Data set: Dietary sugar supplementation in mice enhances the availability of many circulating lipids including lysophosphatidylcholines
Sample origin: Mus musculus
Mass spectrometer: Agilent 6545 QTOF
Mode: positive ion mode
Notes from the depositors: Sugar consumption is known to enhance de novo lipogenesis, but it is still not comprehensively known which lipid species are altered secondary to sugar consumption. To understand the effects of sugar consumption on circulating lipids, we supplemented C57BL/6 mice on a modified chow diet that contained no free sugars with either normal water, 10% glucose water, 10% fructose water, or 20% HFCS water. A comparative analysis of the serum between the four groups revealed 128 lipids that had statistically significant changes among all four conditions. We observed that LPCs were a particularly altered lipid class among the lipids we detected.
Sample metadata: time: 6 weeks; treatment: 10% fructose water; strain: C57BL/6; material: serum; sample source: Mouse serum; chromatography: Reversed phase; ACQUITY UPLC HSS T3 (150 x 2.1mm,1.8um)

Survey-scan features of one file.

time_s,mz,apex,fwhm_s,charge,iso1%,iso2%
995,282.3,7.3e3,13,-,-,-
995,889.6,5.5e3,2,-,-,-
995,761.6,5.3e3,11,-,-,-
995,821.6,3.1e3,3,1,35,-
995,685.6,1.9e3,7,-,-,-
995,782.6,5.6e4,8,1,37,-
995,804.6,7.0e3,9,1,50,-
995,748.6,3.8e3,3,1,51,-
995,828.6,2.0e3,9,-,-,-
996,651.6,2.0e4,7,1,37,8
996,597.5,1.7e4,5,1,35,7
996,911.6,1.3e4,5,1,46,14
996,906.6,8.4e3,5,1,44,15
996,889.6,5.8e3,2,1,53,15
996,684.6,4.2e3,7,-,-,-
996,816.6,3.6e3,8,1,50,-
997,369.4,2.5e4,9,1,24,3
997,629.6,9.9e3,5,1,39,10
997,677.6,6.8e3,7,1,43,10
997,810.6,9.8e3,5,1,21,-
997,834.6,5.4e3,9,1,49,21
997,390.4,2.0e3,5,1,36,-
998,368.4,1.0e4,5,1,32,-
998,832.6,4.0e3,8,-,-,-
998,1502.9,2.0e3,6,1,74,-
998,1480.9,2.0e3,6,1,77,-
999,808.6,1.3e5,8,1,40,-
999,788.5,2.0e3,6,1,51,-
999,796.6,5.8e3,6,1,52,14
1000,766.5,2.6e4,5,1,41,11
1000,830.6,1.9e4,6,1,44,-
1000,792.6,1.9e4,5,1,45,11
1000,429.4,7.9e3,6,1,28,5
1000,814.6,4.5e3,5,1,45,-
1000,811.6,2.1e3,4,1,26,-
1001,716.5,7.3e3,4,1,38,11
1002,746.6,2.5e3,9,1,44,-
1007,766.6,3.0e3,3,-,-,-
1008,818.6,2.9e3,7,1,53,-
1010,748.5,1.4e4,6,1,40,11
1010,770.5,5.3e3,6,1,43,12
1011,766.6,5.0e3,5,1,45,-
1011,796.6,3.2e3,8,1,52,-
1018,774.5,3.0e3,8,1,53,-
1020,629.6,2.2e3,6,1,45,-
1022,750.5,4.2e3,6,-,-,-
1024,282.3,3.6e4,8,1,18,7
1024,759.6,4.6e3,10,-,-,-
1024,1194.8,4.0e3,4,1,81,-
1024,429.4,3.2e3,8,1,34,-
1024,751.5,2.2e3,7,1,31,-
1024,768.6,2.6e4,7,1,38,9
1024,256.3,6.1e3,8,-,-,-
1025,772.6,2.0e4,7,1,41,11
1025,280.3,3.7e3,8,1,21,-
1025,758.6,1.1e4,10,-,-,-
1025,338.3,3.2e3,8,1,25,-
1025,808.6,2.5e3,10,1,40,-
1025,742.6,2.4e3,7,1,46,27
1026,810.6,1.1e4,9,1,44,12
1026,784.6,2.4e4,9,1,46,11
1028,856.6,6.6e4,6,1,45,9
1028,872.6,2.0e3,10,1,61,-
1028,798.6,2.0e3,6,1,46,16
1028,834.6,8.7e5,6,1,51,14
1028,731.6,5.0e3,6,1,45,14
1029,794.6,3.0e4,5,1,42,11
1029,385.3,2.8e3,4,1,32,-
1029,924.6,2.7e3,8,1,52,-
1031,734.6,2.0e4,9,-,-,-
1032,860.6,2.2e3,8,-,-,-
1032,735.6,8.2e3,10,1,21,-
1032,724.5,5.2e3,7,1,46,11
1034,756.6,2.5e3,9,1,46,-
1038,761.6,1.7e5,2,-,-,-
1040,799.5,2.1e3,8,1,42,-
1040,867.5,3.2e3,8,-,-,-
1040,750.5,2.0e3,8,-,-,-
1042,850.6,6.4e3,8,1,49,14
1042,783.1,4.7e3,6,1,21,-
1042,771.6,2.0e3,6,-,-,-
1042,760.6,8.0e5,8,1,42,9
1042,782.6,9.9e4,7,1,39,8
1042,798.5,4.6e3,8,-,-,-
1042,1520.2,4.1e3,5,1,83,-
1042,1542.1,3.5e3,5,1,104,-
1042,1162.4,1.9e3,5,1,96,17
1043,1162.9,2.8e3,5,1,39,-
1045,807.6,2.9e3,6,-,-,-
1046,808.1,2.6e3,6,1,21,-
1046,792.6,4.0e3,6,1,46,22
1047,1570.2,2.9e3,6,1,80,-
1047,900.6,2.3e3,8,-,-,-
1047,848.6,2.7e3,3,-,-,-
1048,788.6,5.0e3,3,-,-,-
1049,832.6,5.5e4,8,1,45,-
1049,833.1,2.1e3,6,-,-,-
1050,810.6,7.8e5,7,1,46,11
1050,1620.2,2.7e3,6,1,104,-
1052,1482.9,7.5e3,6,1,75,29
1052,1504.9,4.1e3,7,1,86,-
1052,836.6,1.2e4,7,1,45,14
1054,445.4,2.8e3,6,1,35,-
1054,1456.9,2.9e3,6,1,84,-
1055,1478.9,2.6e3,5,1,67,-
1058,788.6,4.7e4,3,-,-,-
1058,750.6,5.0e3,4,1,44,15
1059,728.6,3.3e3,6,-,-,-
1061,786.6,5.7e5,7,1,49,10
1061,809.1,3.6e3,8,1,26,-
1061,808.6,8.0e4,9,1,40,-
1062,824.6,3.6e3,11,1,46,20
1062,876.6,5.6e3,9,1,45,13
1063,893.6,3.0e3,14,1,53,-
1066,790.5,3.3e3,5,1,46,-
1067,768.6,7.7e3,6,1,48,12
1067,560.5,2.2e3,6,1,44,-
1071,605.3,1.2e5,5,1,29,4
1076,836.6,2.3e3,12,1,50,-
1077,744.6,2.0e3,3,1,43,-
1077,445.4,2.1e3,8,-,-,-
1078,814.6,3.6e3,6,1,20,-
1080,812.6,3.8e4,9,1,41,-
1080,834.6,8.3e3,10,1,47,-
1082,764.6,2.4e3,10,-,-,-
1083,798.5,5.9e3,6,1,44,-
1084,776.6,1.5e4,5,1,46,-
1084,650.6,2.5e3,5,1,47,14
1094,778.6,7.7e3,6,1,48,14
1095,800.6,3.5e3,6,1,52,17
1098,537.5,2.6e3,2,-,-,-
1101,559.5,3.0e3,8,1,32,-
1101,638.7,2.9e3,8,1,42,14
1101,537.5,4.5e3,6,1,33,11
1102,624.6,7.0e3,8,1,37,9
1103,774.5,3.1e3,6,1,45,19
1104,752.6,6.7e3,6,1,40,-
1107,788.6,4.2e3,2,-,-,-
1112,514.4,2.1e3,6,1,40,-
1114,788.6,5.0e4,8,1,41,8
1114,810.6,1.2e4,7,1,32,16
1114,811.6,4.8e3,8,1,39,10
1114,529.5,2.2e3,5,1,27,-
1114,754.6,3.9e3,6,1,44,14
1127,753.6,2.6e3,2,1,23,-
1130,721.5,2.1e3,9,1,60,27
1131,750.6,8.0e5,6,1,49,12
1131,764.6,4.7e5,7,1,54,12
1131,663.5,2.4e5,6,1,39,6
1131,680.5,5.3e4,5,1,38,8
1131,685.4,4.8e4,7,1,35,7
1131,778.6,3.6e4,6,1,47,11
1131,1347.9,1.6e4,5,1,90,-
1131,1342.9,1.1e4,4,1,94,-
1131,707.5,9.9e3,6,1,44,9
1131,736.5,8.0e3,6,1,44,13
1131,702.4,1.9e3,10,-,-,-
1131,792.6,1.9e3,6,1,47,-
1132,701.4,3.9e3,10,-,-,-
1137,830.6,2.5e3,6,1,50,17
1149,636.6,1.9e3,5,1,47,-
1149,641.5,5.2e3,6,1,40,11
1149,804.6,3.9e3,6,1,46,-
1150,512.4,8.3e3,6,1,40,8
1158,806.6,3.1e3,7,1,48,17
1166,780.6,2.0e3,6,1,48,-
1167,813.7,1.1e4,7,1,48,13
1167,835.7,4.5e3,6,1,54,14
1168,653.7,2.6e3,7,-,-,-
1169,587.5,2.3e3,8,1,41,-
1170,652.7,6.2e3,6,-,-,-
1170,565.6,4.0e3,7,1,39,8
1170,666.7,2.8e3,7,1,47,13
1174,445.4,2.0e3,5,1,30,-
1176,782.6,3.2e3,6,1,46,17
1182,810.7,7.4e3,2,-,-,-
1184,832.7,4.4e4,5,1,45,10
1184,810.7,1.3e4,3,1,51,13
1187,784.7,5.9e3,5,1,42,13
1188,806.7,1.6e4,5,1,48,12
1190,617.5,2.8e3,5,1,49,-
1195,643.5,5.6e3,5,1,41,9
1195,638.6,3.1e3,5,1,41,15
1199,167.1,2.0e3,6,-,-,-
1200,548.5,5.3e5,5,1,36,5
1200,475.4,8.3e4,5,1,25,4
1200,419.4,2.9e4,5,1,25,5
1200,553.5,2.4e4,6,1,31,6
1200,163.1,7.5e3,5,1,13,-
1200,531.5,7.1e3,5,1,33,9
1200,219.2,3.5e3,6,1,20,-
1200,569.4,1.8e4,7,1,33,12
1214,820.7,9.2e3,3,1,51,14
1214,798.7,2.8e3,6,1,53,18
1223,529.5,9.2e3,5,1,36,8
1239,812.7,4.2e3,5,1,55,14
1239,834.7,1.3e4,5,1,53,13
1246,758.2,4.4e3,4,1,60,-
1246,760.2,2.2e3,5,1,48,27
1249,735.7,4.8e3,5,1,47,15
